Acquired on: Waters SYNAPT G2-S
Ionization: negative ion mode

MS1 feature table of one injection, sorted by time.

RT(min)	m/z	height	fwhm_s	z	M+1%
13.39	639.478	2.0e2	60	-	-
13.39	410.856	1.9e2	10	-	-
13.39	266.006	1.5e2	22	-	-
13.39	192.988	1.1e2	11	-	-
13.41	843.536	2.7e2	13	-	-
13.41	682.530	2.6e2	15	-	-
13.41	347.257	1.1e2	13	-	-
13.41	527.321	1.1e2	10	-	-
13.41	778.568	1.1e2	8	-	-
13.41	341.055	6.1e1	16	-	-
13.43	323.189	2.5e2	23	-	-
13.43	327.185	2.0e2	11	-	-
13.43	681.496	1.2e2	10	-	-
13.43	383.227	1.0e2	11	-	-
13.43	161.968	1.0e2	15	-	-
13.43	654.500	1.0e2	17	-	-
13.45	167.032	1.7e2	14	-	-
13.45	409.256	1.3e2	8	-	-
13.45	225.053	1.2e2	9	-	-
13.46	423.226	2.5e2	6	-	-
13.46	435.309	1.3e2	7	-	-
13.46	777.502	1.1e2	24	-	-
13.46	383.315	1.0e2	10	-	-
13.48	762.543	2.4e2	17	-	-
13.48	394.173	1.8e2	21	-	-
13.48	313.165	1.0e2	14	-	-
13.48	212.986	6.4e1	6	-	-
13.50	432.192	2.6e2	19	-	-
13.50	763.537	2.2e2	5	-	-
13.50	277.143	1.8e2	28	-	-
13.50	457.177	1.7e2	8	-	-
13.50	383.141	1.6e2	28	-	-
13.50	738.594	1.6e2	11	-	-
13.50	148.051	1.6e2	19	-	-
13.50	280.974	1.5e2	14	-	-
13.50	128.035	1.4e2	41	-	-
13.50	280.167	1.4e2	13	-	-
13.50	106.041	1.4e2	9	-	-
13.50	251.131	1.0e2	12	-	-
13.50	207.898	9.9e1	7	-	-
13.50	389.190	9.5e1	10	-	-
13.53	745.545	2.5e2	7	-	-
13.53	822.571	2.3e2	10	-	-
13.53	819.526	1.4e2	13	-	-
13.53	181.002	1.2e2	10	-	-
13.53	213.014	8.4e1	12	-	-
13.53	752.557	8.0e1	11	-	-
13.54	805.619	2.2e2	17	-	-
13.54	358.847	1.8e2	4	-	-
13.54	135.971	1.3e2	15	-	-
13.54	555.352	1.2e2	9	-	-
13.56	186.928	1.5e2	10	-	-
13.56	256.846	1.4e2	7	-	-
13.56	308.196	1.2e2	18	-	-
13.56	144.923	1.2e2	15	-	-
13.56	683.469	1.1e2	10	-	-
13.56	495.442	1.1e2	5	-	-
13.56	362.170	9.8e1	13	-	-
13.58	835.566	2.6e2	12	-	-
13.58	297.151	1.2e2	8	-	-
13.58	208.012	1.1e2	13	-	-
13.59	555.210	1.9e2	6	-	-
13.59	290.060	1.8e2	3	-	-
13.59	745.553	1.6e2	11	-	-
13.59	182.950	1.6e2	35	-	-
13.59	867.507	1.4e2	21	-	-
13.59	818.526	1.3e2	14	-	-
13.59	323.218	1.3e2	20	-	-
13.59	765.619	8.4e1	9	-	-
13.61	751.544	2.4e2	20	-	-
13.61	382.233	2.4e2	34	-	-
13.61	381.193	2.3e2	6	-	-
13.61	823.564	1.9e2	11	-	-
13.61	777.497	1.9e2	17	-	-
13.61	138.910	1.8e2	13	-	-
13.61	309.202	1.4e2	8	-	-
13.61	768.493	1.2e2	8	-	-
13.61	146.982	1.1e2	7	-	-
13.61	655.441	1.1e2	9	-	-
13.61	803.577	7.4e1	10	-	-
13.63	397.330	1.9e2	6	-	-
13.63	682.535	1.7e2	7	-	-
13.63	499.361	1.4e2	19	-	-
13.63	290.948	1.2e2	14	-	-
13.63	570.367	1.1e2	8	-	-
13.63	395.277	1.1e2	6	-	-
13.63	227.203	1.0e2	11	-	-
13.63	196.982	8.4e1	6	-	-
13.65	241.213	2.2e2	7	-	-
13.65	607.345	2.2e2	14	-	-
13.65	439.272	1.7e2	9	-	-
13.65	125.097	1.7e2	25	-	-
13.65	557.326	1.6e2	12	-	-
13.65	367.228	1.4e2	11	-	-
13.65	233.152	1.4e2	30	-	-
13.65	130.041	1.4e2	10	-	-
13.65	763.545	1.3e2	6	-	-
13.66	779.517	1.4e2	13	-	-
13.66	832.505	1.0e2	14	-	-
13.68	668.517	2.4e2	26	-	-
13.68	290.062	2.0e2	11	-	-
13.68	511.288	1.7e2	6	-	-
13.68	874.469	1.4e2	11	-	-
13.68	449.217	1.3e2	23	-	-
13.70	862.585	2.6e2	12	-	-
13.70	284.269	1.8e2	6	-	-
13.70	230.995	1.8e2	7	-	-
13.70	685.522	1.3e2	14	-	-
13.70	297.151	1.1e2	5	-	-
13.70	275.886	1.0e2	5	-	-
13.70	131.036	9.1e1	15	-	-
13.70	911.518	7.9e1	12	-	-
13.71	271.228	2.4e2	15	-	-
13.71	593.328	2.0e2	11	-	-
13.71	429.286	1.6e2	7	-	-
13.71	1023.660	1.3e2	12	-	-
13.71	763.528	1.2e2	14	-	-
13.71	442.257	1.1e2	16	-	-
13.71	254.916	1.0e2	15	-	-
13.71	481.426	8.8e1	12	-	-
13.71	850.563	7.6e1	4	-	-
13.71	390.054	5.9e1	6	-	-
13.73	527.394	2.7e2	6	-	-
13.73	1068.663	2.2e2	6	-	-
13.73	492.157	2.1e2	5	-	-
13.73	383.227	1.4e2	7	-	-
13.75	138.019	2.5e2	27	-	-
13.75	710.560	2.2e2	14	-	-
13.77	653.496	2.5e2	47	-	-
13.77	354.203	2.5e2	10	-	-
13.77	489.207	1.7e2	20	-	-
13.77	353.212	1.6e2	12	-	-
13.77	324.192	1.2e2	18	-	-
13.77	533.293	7.7e1	11	-	-
13.78	880.602	2.1e2	11	-	-
13.78	285.243	1.6e2	9	-	-
13.78	219.175	1.3e2	19	-	-
13.78	269.248	1.0e2	13	-	-
13.78	282.957	9.3e1	19	-	-
13.80	431.195	2.6e2	9	-	-
13.80	309.205	2.4e2	12	-	-
13.80	1022.659	2.3e2	8	-	-
13.80	820.584	2.1e2	14	1	49
13.80	423.220	1.4e2	17	-	-
13.80	315.179	1.3e2	20	-	-
13.80	691.534	1.3e2	43	-	-
13.80	572.349	1.2e2	15	-	-
13.80	381.372	1.1e2	14	-	-
13.80	449.325	9.6e1	6	-	-
13.82	250.144	2.4e2	25	-	-
13.82	525.300	2.4e2	8	-	-
13.82	682.535	1.7e2	17	-	-
13.82	586.373	1.3e2	13	-	-
13.82	154.014	1.2e2	27	-	-
13.83	277.067	1.9e2	11	-	-
13.83	866.513	1.6e2	14	-	-
13.83	779.507	1.1e2	8	-	-
13.83	336.228	9.0e1	9	-	-
13.83	170.944	7.0e1	8	-	-
13.86	347.219	2.6e2	6	-	-
13.86	398.232	2.0e2	6	-	-
13.86	196.024	1.5e2	12	-	-
13.88	242.175	2.7e2	15	-	-
13.88	627.407	2.1e2	16	-	-
13.88	183.010	2.1e2	11	-	-
13.88	465.316	1.9e2	5	-	-
13.88	597.399	1.7e2	10	-	-
13.88	339.325	1.5e2	13	-	-
13.88	668.514	1.5e2	9	-	-
13.88	230.996	1.3e2	7	-	-
13.88	155.950	1.3e2	16	-	-
13.88	323.218	1.2e2	6	-	-
13.88	863.584	1.1e2	8	-	-
13.88	161.969	1.1e2	16	-	-
13.90	201.037	1.8e2	37	-	-
13.90	471.334	1.5e2	14	-	-
13.91	776.503	2.7e2	12	-	-
13.91	297.243	2.3e2	28	-	-
13.91	641.421	1.3e2	18	-	-
13.91	639.447	1.2e2	7	-	-
13.91	134.035	8.6e1	9	-	-
13.91	451.340	7.4e1	9	-	-
13.93	304.076	1.1e2	15	-	-
13.93	654.503	9.3e1	11	-	-
13.93	751.606	8.8e1	4	-	-
13.95	355.156	2.5e2	6	-	-
13.95	195.064	2.0e2	10	-	-
13.95	487.228	1.6e2	5	-	-
13.95	136.892	1.5e2	19	-	-
13.95	383.313	1.3e2	12	-	-
13.97	277.064	1.6e2	10	-	-
13.97	466.306	1.6e2	14	-	-
13.97	433.094	1.5e2	14	-	-
13.97	208.012	1.4e2	14	-	-
13.97	670.460	1.2e2	12	-	-
13.97	819.516	1.1e2	6	-	-
13.98	682.525	2.0e2	10	-	-
13.98	395.239	1.8e2	7	-	-
13.98	621.358	1.5e2	25	-	-
13.98	735.495	8.4e1	7	-	-
